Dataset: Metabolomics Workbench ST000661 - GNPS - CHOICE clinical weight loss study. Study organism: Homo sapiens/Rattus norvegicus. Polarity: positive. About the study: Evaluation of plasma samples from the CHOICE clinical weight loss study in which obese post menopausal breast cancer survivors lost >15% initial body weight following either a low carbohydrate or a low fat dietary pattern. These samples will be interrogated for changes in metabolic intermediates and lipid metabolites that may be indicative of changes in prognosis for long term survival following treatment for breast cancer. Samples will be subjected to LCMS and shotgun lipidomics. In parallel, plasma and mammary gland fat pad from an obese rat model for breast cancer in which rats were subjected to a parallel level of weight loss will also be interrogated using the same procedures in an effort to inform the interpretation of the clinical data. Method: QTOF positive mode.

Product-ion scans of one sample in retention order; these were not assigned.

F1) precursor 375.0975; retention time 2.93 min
m/z: 375.100 359.068 357.069 314.988 285.043 284.046 270.994 270.000 268.999 267.002 265.028 254.966 252.965 250.978 250.965 209.025 75.046 73.049
abundance: 61.1 100.0 16.3 8.6 4.1 4.5 40.7 7.9 25.0 3.7 4.3 8.2 11.1 3.9 3.6 4.4 5.5 12.8

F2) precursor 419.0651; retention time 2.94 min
m/z: 404.941 403.054 403.034 402.964 401.071 400.996 386.930 363.117 361.018 359.065 345.118 342.997 341.016 326.970 296.918 213.059 135.071 135.060
abundance: 10.3 6.9 27.0 18.9 6.8 17.1 31.5 22.8 13.0 3.2 25.4 53.8 14.2 100.0 2.9 5.0 6.0 10.9

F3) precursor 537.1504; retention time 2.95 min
m/z: 519.135 503.104 445.119 415.036 371.101 369.941 355.071 341.020 326.966 299.063 297.083 281.051 266.999 265.020 223.065 207.033 147.066 73.049
abundance: 9.0 5.8 3.1 3.4 100.0 3.6 85.8 5.0 2.1 2.3 5.1 24.7 31.4 1.7 20.6 8.2 2.4 4.1

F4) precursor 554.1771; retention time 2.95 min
m/z: 554.176 537.150 519.140 503.110 445.121 429.091 371.102 355.071 341.018 299.062 297.084 285.010 281.052 267.000 225.043 223.064 207.032 73.050
abundance: 17.1 10.8 8.2 2.5 5.4 3.9 73.7 100.0 6.2 2.8 11.3 2.8 37.8 31.4 2.2 52.3 17.4 4.8

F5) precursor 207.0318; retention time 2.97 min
m/z: 207.033 191.000 189.024 188.986 178.963 164.985 162.971 160.956 133.025 133.019 133.012 118.999 73.050
abundance: 100.0 59.8 10.7 1.4 3.6 11.7 13.8 6.8 1.6 1.6 4.6 12.0 5.2

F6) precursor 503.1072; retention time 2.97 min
m/z: 503.110 415.033 341.021 341.004 326.978 309.037 299.065 281.075 281.051 265.013 147.065
abundance: 63.0 20.8 9.4 4.7 13.9 4.5 17.7 8.6 100.0 12.5 40.7

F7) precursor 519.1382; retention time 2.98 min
m/z: 519.141 503.106 415.039 341.020 326.986 326.964 324.990 299.062 281.050 280.170 265.018 248.994 223.062 221.084 207.033 191.002 147.065 73.049
abundance: 48.5 37.0 23.8 13.3 2.3 21.9 3.4 10.8 100.0 1.6 8.7 2.5 4.7 4.8 5.0 1.8 12.9 4.3

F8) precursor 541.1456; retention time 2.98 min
m/z: 525.016 523.132 490.062 481.027 464.999 462.996 446.970 433.078 404.949 402.960 386.934 384.953 375.093 374.107 373.108 359.065 357.071 283.058
abundance: 56.9 16.5 31.9 15.8 20.7 41.3 100.0 15.0 29.0 16.9 59.0 56.5 49.5 18.6 39.4 20.5 22.0 24.2

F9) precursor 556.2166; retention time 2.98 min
m/z: 539.150 521.140 373.101 372.103 371.103 357.069 356.071 355.071 283.050 282.052 281.051 268.998 266.999 225.062 224.064 223.064 209.029 207.032
abundance: 13.4 8.0 100.0 25.1 40.1 72.1 16.6 29.0 20.1 7.5 14.3 17.2 13.2 18.5 8.1 24.5 6.1 7.9

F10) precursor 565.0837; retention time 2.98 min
m/z: 565.085 371.056 353.047 329.009 310.999 268.999 268.952 267.000 207.033 195.036 116.969
abundance: 8.9 100.0 2.5 15.6 3.9 2.0 3.1 1.2 1.0 23.7 3.1

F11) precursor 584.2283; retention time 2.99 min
m/z: 566.110 566.083 524.008 521.143 390.070 389.091 373.097 372.116 372.057 371.101 371.054 357.071 329.013 196.040 195.036 177.126 147.077 116.965
abundance: 11.0 44.2 14.1 14.1 60.8 36.5 45.1 8.9 100.0 8.9 74.4 8.7 11.2 74.9 96.2 20.2 7.5 14.2

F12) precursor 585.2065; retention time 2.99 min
m/z: 585.204 543.032 525.022 524.981 524.930 489.056 391.060 374.101 372.108 372.055 357.081 355.066 345.134 294.944 197.045 195.035 177.128 116.970
abundance: 100.0 2.4 2.3 21.6 3.5 5.6 5.0 8.6 13.1 3.9 1.9 1.9 4.7 3.5 4.3 7.1 3.4 3.3
